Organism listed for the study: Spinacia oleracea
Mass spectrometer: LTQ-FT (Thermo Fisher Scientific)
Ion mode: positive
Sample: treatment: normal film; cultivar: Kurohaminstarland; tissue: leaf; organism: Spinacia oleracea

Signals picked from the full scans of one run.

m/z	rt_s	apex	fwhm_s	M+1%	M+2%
833.236	1260	1.7e4	14	39	-
1047.737	1260	1.7e4	8	-	-
981.872	1260	9.1e3	10	-	-
309.998	1260	8.7e3	34	-	-
924.297	1262	1.8e4	8	-	-
982.064	1262	1.7e4	8	-	-
1122.145	1262	1.2e4	8	-	-
981.932	1262	1.0e4	16	68	-
413.109	1262	8.3e3	8	-	-
981.817	1262	8.1e3	14	-	-
786.283	1264	2.1e4	8	-	-
511.327	1264	2.0e4	8	-	-
855.330	1264	1.8e4	14	37	-
982.003	1264	1.7e4	12	-	-
1047.201	1264	1.3e4	8	156	-
1047.271	1264	1.1e4	12	129	-
932.321	1264	9.3e3	10	-	-
1122.360	1264	8.5e3	26	-	-
1122.283	1266	9.6e3	12	-	-
381.036	1266	9.2e3	40	-	-
1047.132	1266	9.1e3	14	-	-
1078.547	1266	8.2e3	14	-	-
484.186	1268	2.0e4	10	-	-
1382.085	1268	1.2e4	32	-	-
924.348	1268	1.1e4	10	-	-
382.030	1268	7.9e3	51	-	-
519.245	1269	2.0e4	11	-	-
656.220	1269	1.3e4	9	28	-
982.123	1269	1.0e4	17	-	-
982.251	1269	9.2e3	21	-	-
536.271	1269	8.2e3	13	-	-
1000.708	1269	7.7e3	9	47	-
700.273	1269	7.5e3	7	-	-
1047.399	1271	1.5e4	11	-	-
591.172	1271	1.4e4	9	-	-
394.906	1271	1.1e4	13	-	-
995.269	1273	2.1e4	9	59	-
1201.385	1273	1.6e4	7	-	-
769.278	1275	2.6e4	10	36	-
958.444	1275	1.1e4	12	118	-
905.336	1275	7.9e3	11	62	-
672.368	1275	7.7e3	25	-	-
593.245	1277	2.3e4	8	-	-
614.286	1277	2.1e4	14	-	-
691.074	1277	1.5e4	28	-	-
789.797	1277	1.3e4	17	-	-
610.272	1277	1.2e4	10	-	-
889.227	1277	1.2e4	9	-	-
431.192	1277	9.6e3	10	-	-
921.424	1277	8.4e3	15	-	-
884.398	1279	1.9e4	10	-	-
552.858	1279	1.7e4	14	-	-
789.784	1279	1.6e4	18	-	-
394.901	1279	1.5e4	12	-	-
425.278	1279	1.3e4	10	-	-
502.599	1279	1.3e4	16	-	-
443.119	1279	1.2e4	10	-	-
460.715	1279	1.2e4	22	-	-
1047.265	1279	1.1e4	18	-	-
368.574	1279	1.1e4	8	-	-
801.826	1281	8.8e3	14	-	-
493.192	1283	1.8e4	8	-	-
467.622	1283	1.7e4	8	-	-
753.453	1283	1.1e4	10	-	-
789.747	1283	1.0e4	18	-	-
309.998	1283	9.9e3	25	-	-
488.177	1283	8.4e3	8	-	-
415.124	1285	1.7e4	10	-	-
1123.683	1285	1.3e4	71	89	-
483.208	1285	1.3e4	8	-	-
671.365	1285	1.3e4	29	-	-
308.001	1285	1.2e4	14	-	-
974.930	1285	9.6e3	8	-	-
1273.315	1287	1.2e4	8	67	-
1140.658	1287	9.2e3	12	-	-
656.220	1289	1.5e4	11	-	-
1003.406	1291	2.4e4	8	-	-
591.172	1291	1.4e4	10	-	-
840.258	1291	1.2e4	8	-	-
621.183	1291	9.0e3	11	-	-
631.225	1293	2.9e4	10	31	-
425.093	1293	2.8e4	11	-	-
666.262	1293	2.5e4	11	33	-
711.360	1293	2.2e4	10	-	-
509.093	1293	1.6e4	12	-	-
502.599	1293	1.4e4	6	-	-
787.195	1293	1.4e4	8	-	-
857.348	1295	1.5e4	8	-	-
425.263	1295	1.4e4	36	-	-
218.102	1295	1.1e4	10	-	-
966.219	1295	9.5e3	12	-	-
691.049	1297	2.2e4	34	-	-
518.188	1297	1.4e4	8	-	-
502.590	1297	1.3e4	22	-	-
425.269	1297	1.1e4	39	-	-
668.278	1297	9.5e3	8	-	-
218.103	1297	9.4e3	10	-	-
889.408	1297	8.9e3	8	-	-
599.199	1299	2.7e4	8	-	-
1105.656	1299	1.4e4	34	-	-
655.200	1299	8.5e3	12	-	-
551.854	1299	7.8e3	74	-	-
236.184	1301	2.5e4	27	-	-
614.257	1301	1.9e4	10	-	-
552.832	1301	1.7e4	8	-	-
1059.495	1301	1.4e4	8	-	-
502.574	1301	1.1e4	10	-	-
394.874	1301	9.6e3	10	-	-
691.013	1301	8.7e3	8	-	-
691.031	1303	2.6e4	6	-	-
614.248	1303	2.4e4	16	-	-
394.878	1303	1.5e4	6	-	-
425.254	1303	1.3e4	10	-	-
1035.524	1303	1.1e4	8	121	-
1202.387	1305	1.2e4	6	-	-
309.998	1305	1.0e4	22	-	-
1009.285	1307	2.9e4	10	40	-
1139.656	1307	1.4e4	33	-	-
789.812	1307	1.2e4	21	-	-
493.317	1307	1.0e4	8	-	-
525.183	1307	8.1e3	8	-	-
249.206	1307	7.7e3	29	-	-
839.337	1309	3.1e4	10	-	-
641.173	1311	3.2e4	7	-	-
589.193	1311	2.2e4	7	-	-
611.289	1311	1.7e4	73	-	-
541.282	1311	1.4e4	43	-	-
266.233	1311	8.2e3	18	-	-
994.690	1312	3.1e4	8	-	-
994.439	1312	2.6e4	8	-	-
1001.389	1312	2.3e4	8	-	-
691.088	1312	1.4e4	15	-	-
691.073	1314	3.1e4	11	-	-
552.863	1314	2.2e4	17	-	-
460.721	1314	1.6e4	19	-	-
394.905	1314	1.4e4	13	-	-
789.790	1316	2.4e4	17	-	-
552.851	1316	2.2e4	27	-	-
1105.691	1316	2.1e4	9	-	-
502.603	1316	2.0e4	8	-	-
614.301	1316	1.4e4	23	-	-
872.285	1316	1.1e4	11	-	-
321.752	1316	9.3e3	8	-	-
1036.333	1316	9.1e3	13	-	-
691.060	1318	2.9e4	17	-	-
614.278	1318	2.6e4	13	-	-
236.184	1318	2.5e4	27	-	-
959.166	1318	2.1e4	11	-	-
1137.223	1318	1.9e4	7	-	-
295.093	1318	1.8e4	7	-	-
502.593	1318	1.8e4	9	-	-
425.271	1318	1.8e4	43	-	-
460.712	1318	1.6e4	19	-	-
347.076	1318	1.5e4	9	-	-
495.208	1318	9.8e3	7	-	-
614.259	1320	3.0e4	17	-	-
394.883	1320	2.1e4	15	-	-
1279.462	1320	2.1e4	9	46	-
460.700	1320	1.9e4	17	-	-
336.099	1320	1.7e4	7	-	-
709.141	1320	1.0e4	9	-	-
1359.394	1320	9.8e3	7	-	-
669.350	1320	8.1e3	7	-	-
379.039	1322	3.0e4	86	-	-
552.838	1322	2.8e4	11	-	-
394.889	1322	2.3e4	11	-	-
921.384	1322	2.1e4	25	-	-
502.582	1322	2.0e4	29	-	-
425.263	1322	2.0e4	9	-	-
1382.053	1322	2.0e4	33	-	-
1105.651	1322	2.0e4	27	-	-
1029.259	1322	1.8e4	7	100	-
1120.733	1322	1.8e4	37	-	-
368.561	1322	1.5e4	9	-	-
1235.119	1322	1.3e4	7	-	-
1145.506	1322	1.1e4	9	173	-
345.528	1322	1.0e4	27	-	-
552.829	1324	2.5e4	8	-	-
943.324	1324	2.3e4	7	-	-
610.273	1324	2.1e4	13	37	-
425.093	1324	1.9e4	7	-	-
1135.035	1324	1.7e4	7	86	-
460.694	1324	1.7e4	13	-	-
1029.099	1324	1.5e4	7	100	-
431.192	1324	1.4e4	9	-	-
1258.515	1324	1.3e4	6	-	-
687.191	1324	1.1e4	8	-	-
1234.554	1327	1.4e4	6	128	-
394.891	1327	1.2e4	22	-	-
811.920	1329	3.0e4	86	-	-
552.845	1329	1.9e4	21	-	-
503.192	1329	1.5e4	8	-	-
926.628	1329	1.3e4	8	-	-
308.001	1329	1.2e4	49	-	-
855.332	1329	1.1e4	34	52	-
350.117	1331	2.4e4	233	-	-
469.175	1331	1.4e4	8	-	-
378.030	1331	7.9e3	35	-	-
266.233	1331	7.6e3	30	-	-
474.629	1335	2.4e4	8	-	-
